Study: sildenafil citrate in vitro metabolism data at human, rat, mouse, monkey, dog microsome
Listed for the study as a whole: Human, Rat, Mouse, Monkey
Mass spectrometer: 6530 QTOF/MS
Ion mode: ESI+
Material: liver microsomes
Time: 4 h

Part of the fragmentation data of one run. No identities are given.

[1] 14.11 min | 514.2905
100.053	22
116.068	24
117.053	100
121.058	40
195.123	61
195.162	15
206.132	6
207.074	24
219.851	8
225.125	6
254.271	7
258.000	6
264.044	12
283.159	6
283.704	27
301.086	11
315.025	8
319.011	22
320.821	12
338.776	8
341.831	9
347.708	7
352.894	28
355.319	8
366.984	11
367.126	6
381.848	29
400.827	16
404.811	35
424.810	6
458.406	6
467.781	6
495.405	6
502.468	6
505.770	8

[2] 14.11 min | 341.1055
100.112	8
107.090	15
118.924	18
118.969	4
126.939	18
128.872	4
129.965	9
152.987	11
155.000	7
164.928	6
170.904	12
177.959	9
178.897	43
178.950	12
184.893	7
188.061	7
188.923	15
193.883	22
194.886	9
196.964	11
198.007	5
199.967	4
202.908	100
203.011	8
204.122	6
220.917	13
232.086	32
282.877	6
287.175	5

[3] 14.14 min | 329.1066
102.939	57
104.958	32
109.065	64
112.926	46
112.968	45
121.140	7
132.961	45
140.916	38
140.983	21
154.970	63
162.922	17
172.938	100
173.002	11
194.959	54
210.971	6
214.858	58
230.839	16
234.027	36
239.205	6
242.885	42
243.153	9
256.850	8
264.896	20
269.847	6
294.995	27

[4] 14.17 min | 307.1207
105.069	4
114.960	6
118.042	20
120.954	4
128.940	6
131.046	4
133.065	28
133.898	8
134.000	4
134.070	4
146.036	47
160.054	11
161.062	83
162.063	6
174.033	8
189.052	52
190.060	17
202.028	60
202.921	6
203.028	7
217.050	100
218.049	20
229.052	12

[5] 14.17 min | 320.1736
100.047	12
100.134	8
101.046	10
110.972	55
122.957	14
124.957	19
130.990	15
131.823	5
140.955	68
141.075	12
141.105	9
145.192	7
149.024	31
160.970	10
172.857	18
172.899	17
178.943	25
182.916	18
185.020	30
185.066	6
186.902	30
188.018	8
188.077	20
188.910	5
190.947	30
195.017	33
202.910	100
203.040	13
220.915	9
253.960	6
258.086	16
284.817	12
312.884	30

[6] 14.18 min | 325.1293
102.983	6
109.051	19
110.978	11
113.988	37
122.943	39
127.872	8
132.978	6
138.913	26
143.845	6
162.067	33
165.977	100
166.039	12
170.108	6
170.869	25
171.871	13
172.939	26
176.885	19
176.973	6
184.901	20
186.910	18
189.934	10
192.862	42
202.909	89
204.933	10
210.917	50
220.064	8
220.881	16
220.924	39
226.930	28
232.883	13
237.060	35
246.876	47
264.885	26
272.848	33
272.934	47

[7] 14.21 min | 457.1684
107.891	5
109.096	9
119.044	6
136.057	29
152.084	17
170.042	5
178.939	10
183.071	16
195.929	14
198.094	6
200.050	17
211.103	10
212.090	15
222.846	11
238.874	11
240.134	10
244.107	5
254.082	12
255.091	24
271.171	40
272.916	11
279.119	24
283.114	100
284.163	28
285.918	17
293.138	13
296.139	15
307.100	6
312.148	7
312.301	7
313.891	5
331.233	4
332.089	7
336.879	6
366.745	25
405.824	5

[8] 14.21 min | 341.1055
105.032	6
108.886	5
121.060	6
123.035	42
130.158	22
132.967	5
139.923	28
140.915	9
147.082	47
154.961	10
158.881	6
159.071	5
161.067	14
166.969	20
167.909	33
168.937	40
174.854	23
180.898	14
180.934	8
185.050	23
198.132	13
202.908	100
207.803	5
210.885	7
213.149	25
220.917	83
222.912	24
233.792	4
246.927	17
306.716	7
318.816	25
325.243	5
337.846	4

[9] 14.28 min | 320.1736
100.046	83
100.943	11
102.945	50
105.072	38
129.142	8
140.960	58
143.109	9
143.161	11
144.916	36
146.971	19
148.891	100
149.063	26
152.159	10
157.970	38
160.906	22
161.902	35
178.947	42
186.032	8
197.790	11
200.923	48
202.916	68
204.925	26
218.012	27
218.879	26
218.922	11
220.915	33
242.886	29
252.031	12
253.051	28
268.827	23
272.806	13
295.691	8
316.676	55

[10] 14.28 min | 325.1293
102.937	12
109.062	9
110.972	23
113.023	21
128.946	32
136.064	6
136.114	4
155.865	12
158.925	7
162.900	4
168.894	9
170.860	10
170.970	9
178.904	11
184.899	13
185.928	16
186.914	9
190.935	5
202.908	100
203.006	4
204.913	8
214.858	12
220.919	31
246.889	5
270.025	12

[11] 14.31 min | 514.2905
100.050	100
103.933	8
117.061	14
135.055	33
143.110	9
162.206	9
176.914	66
181.080	65
186.953	11
197.051	27
198.055	17
219.084	10
242.116	20
251.115	34
264.983	41
272.869	36
283.117	70
297.020	33
297.142	9
309.777	8
311.153	18
312.149	21
313.356	9
317.811	11
318.825	43
320.844	16
320.910	34
330.919	17
336.843	22
363.914	8
368.794	67
376.938	20
377.129	34
417.089	25
446.084	24
451.880	9

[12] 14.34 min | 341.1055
104.072	5
107.084	28
108.962	15
120.881	8
120.910	4
125.966	25
132.976	31
133.130	5
139.147	7
141.075	15
142.964	19
150.912	4
153.934	56
161.889	13
168.913	7
170.870	16
174.871	20
176.910	18
178.094	20
182.877	6
182.906	9
184.895	13
188.875	4
202.911	53
208.932	33
217.769	5
220.918	100
241.831	26
246.934	14
273.134	6
280.118	4
324.941	5

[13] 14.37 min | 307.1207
103.056	13
105.072	6
115.056	4
118.041	30
119.043	4
122.938	5
131.046	4
133.066	31
133.994	7
134.070	6
143.050	4
145.071	11
146.038	50
151.040	9
157.061	4
160.060	4
161.059	55
174.030	20
184.899	8
187.039	7
189.056	32
190.050	4
200.034	7
202.027	55
203.028	4
217.050	100
218.056	17

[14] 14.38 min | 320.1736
100.048	100
101.969	7
102.977	9
112.964	6
122.950	17
125.053	13
138.981	7
140.958	6
144.940	12
148.837	6
156.964	4
157.895	12
158.971	26
159.036	23
161.063	46
173.036	12
185.072	10
202.024	7
202.915	13
203.036	8
204.913	4
220.921	27
256.840	5

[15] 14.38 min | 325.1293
100.964	8
119.059	13
120.055	5
128.876	12
130.025	35
131.082	28
132.968	36
140.959	21
141.989	5
155.990	17
170.872	21
174.872	8
176.892	12
184.891	23
190.017	11
194.878	18
202.908	100
203.987	5
207.208	4
220.908	39
222.005	10
227.024	6
237.979	16
286.870	18
318.745	6

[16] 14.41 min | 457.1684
116.932	13
164.871	16
188.059	28
196.847	14
197.079	26
198.096	10
202.972	16
220.921	25
234.961	34
237.119	11
241.075	17
242.877	14
247.052	19
252.877	18
254.077	36
255.127	23
269.143	53
272.745	9
278.816	9
280.885	49
282.760	17
283.117	64
284.129	99
285.118	28
286.783	21
292.985	34
300.856	13
301.039	11
311.065	12
312.158	100
313.167	49
338.942	25
341.802	33
377.126	17
379.413	13
389.077	12

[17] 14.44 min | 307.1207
103.054	13
106.001	6
115.056	7
116.977	7
118.040	12
128.939	7
129.035	11
131.051	7
131.987	5
132.060	6
133.065	46
134.000	11
134.067	9
137.027	5
140.952	6
145.065	6
146.036	33
147.038	10
159.047	4
160.052	6
161.060	65
162.062	6
172.044	5
172.916	5
174.031	11
189.057	42
190.065	7
199.040	17
202.024	58
203.032	11
214.033	5
217.052	100
218.056	15
229.044	11
241.042	7

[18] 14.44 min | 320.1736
100.044	75
100.104	14
106.039	16
110.057	30
113.967	12
116.921	15
122.949	17
132.999	15
137.055	22
139.912	38
139.956	14
144.936	14
145.026	16
151.919	14
153.963	21
155.967	24
156.938	8
157.103	17
161.048	24
165.912	17
165.961	7
182.918	8
184.895	54
184.937	10
189.046	14
196.965	37
200.076	12
200.919	25
202.908	100
205.054	12
211.083	26
220.928	37
233.038	8
234.234	9
260.889	25
266.843	10

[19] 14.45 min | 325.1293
112.870	7
112.960	13
115.024	11
117.015	19
135.068	9
138.920	9
140.917	7
158.036	20
158.881	7
171.873	16
172.859	8
177.041	7
184.907	12
192.975	9
195.057	9
202.906	100
203.075	5
209.111	5
220.916	19
232.046	7

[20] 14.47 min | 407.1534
126.940	5
143.032	17
186.913	4
190.875	8
197.094	5
198.884	7
202.026	16
217.054	9
220.930	8
226.088	27
227.092	12
233.034	20
233.075	9
234.037	16
235.042	8
236.851	5
247.883	7
255.129	20
256.129	17
257.128	11
258.845	5
258.905	21
260.902	13
264.086	5
268.119	6
276.887	11
280.885	9
288.032	18
299.114	100
367.720	4

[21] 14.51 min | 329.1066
105.036	22
108.992	19
111.040	20
111.904	25
114.139	6
116.940	18
121.050	100
125.943	11
126.990	17
128.870	8
128.962	22
133.068	16
136.159	10
139.914	31
140.916	31
140.955	60
144.859	44
148.909	43
151.911	11
152.904	30
156.898	6
159.043	36
163.947	17
177.087	14
194.966	55
201.865	35
204.988	9
208.915	25
215.188	11
216.932	19
224.877	47
242.885	23
258.157	8
260.882	26

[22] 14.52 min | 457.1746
115.089	7
122.035	13
156.069	13
166.100	12
170.941	5
184.051	6
196.964	12
214.832	7
227.046	15
227.091	7
228.100	5
240.085	7
242.081	12
242.188	6
253.890	6
254.079	8
256.125	8
257.110	5
268.093	16
269.103	6
282.883	5
283.119	6
284.127	35
285.133	15
300.879	6
303.054	5
312.069	17
312.163	100
312.687	7
322.925	18
331.092	10
332.088	6
345.873	7
349.124	5
354.004	7
377.130	19

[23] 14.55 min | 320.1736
100.012	5
100.051	36
102.053	32
104.940	31
105.016	14
128.865	7
130.995	14
134.919	5
135.908	4
140.958	36
142.948	15
143.081	15
145.901	12
148.964	13
149.020	16
152.904	21
165.941	10
172.939	27
172.967	19
174.904	5
184.892	15
187.083	68
193.036	4
196.961	17
202.906	100
208.945	13
222.979	10
244.889	26
291.078	4

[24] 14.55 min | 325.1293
101.016	16
108.960	18
110.099	35
112.985	6
118.071	9
122.937	8
127.876	37
131.904	47
136.878	20
138.947	6
143.915	6
152.896	6
156.058	8
156.953	9
157.900	21
162.906	28
162.937	24
163.962	9
169.008	23
172.803	6
180.198	5
184.900	48
192.937	22
193.134	26
193.886	40
193.929	9
200.953	8
202.908	100
203.010	10
207.901	14
220.912	38
232.902	7
246.890	17
246.925	7
250.956	18

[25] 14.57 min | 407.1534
102.043	18
119.043	23
136.057	13
142.902	9
149.070	19
154.961	21
166.099	18
176.085	22
183.052	12
188.911	8
197.080	12
199.088	8
212.065	12
215.054	13
217.056	18
218.909	9
223.074	9
225.070	11
227.092	14
233.041	25
236.944	10
238.861	9
239.056	12
240.915	22
253.058	9
253.826	8
254.112	9
255.123	32
256.113	31
256.305	8
257.082	14
272.874	12
283.120	53
284.123	8
299.118	100
300.117	32

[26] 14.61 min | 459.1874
107.052	19
151.054	31
151.126	10
165.053	18
173.097	25
173.139	29
185.995	25
193.870	32
219.077	29
225.098	7
243.000	44
252.077	10
255.080	19
255.283	11
256.139	14
256.831	13
267.109	7
268.816	10
272.083	9
283.118	11
284.128	94
284.881	11
285.124	38
302.047	17
303.052	20
304.994	9
305.060	19
312.162	100
313.165	23
320.067	9
324.978	23
337.148	33
340.875	14
350.114	6
360.856	18
381.835	9

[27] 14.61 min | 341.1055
118.917	40
124.885	24
124.919	5
125.003	12
128.962	15
136.936	20
140.953	42
141.019	4
156.903	26
158.920	11
160.068	13
160.912	15
162.928	42
162.963	18
171.047	23
177.101	31
178.904	15
178.965	5
180.928	12
184.894	76
189.979	16
202.914	100
202.999	4
204.917	28
206.114	6
208.028	4
210.963	5
216.755	8
220.920	61
220.970	6
222.857	16
250.966	9
272.205	5
280.938	37

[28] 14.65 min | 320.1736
100.049	84
101.045	12
105.066	28
109.965	12
118.913	15
130.957	29
136.932	15
145.011	30
145.952	19
146.061	12
151.041	32
156.954	8
168.893	13
172.926	8
184.899	13
185.930	36
188.986	8
189.055	19
193.032	89
198.927	21
199.920	26
200.932	35
202.910	100
203.228	8
217.054	81
218.016	32
218.947	14
220.929	29
234.013	8
238.284	8
284.871	11
298.883	15
314.786	9

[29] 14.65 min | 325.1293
105.072	13
108.975	6
144.944	18
150.908	19
155.877	21
156.968	10
160.824	18
161.122	25
164.873	21
171.865	22
178.949	13
184.021	6
186.911	7
188.841	15
189.144	7
196.967	21
202.907	100
204.922	6
205.789	5
213.948	7
220.924	38
230.021	5
240.889	8
242.903	11
247.025	24
264.881	24
304.843	9

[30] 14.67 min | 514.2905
100.046	100
123.119	42
129.105	11
133.965	24
143.067	9
163.082	15
182.882	9
186.798	10
202.055	9
203.097	9
207.034	44
223.171	9
230.876	9
251.759	9
254.849	16
281.812	23
284.964	11
286.865	16
304.831	9
329.221	33
333.186	11
352.858	20
372.853	66
384.871	24
408.766	12
414.258	9
438.824	10
491.768	11
496.940	10
508.116	9
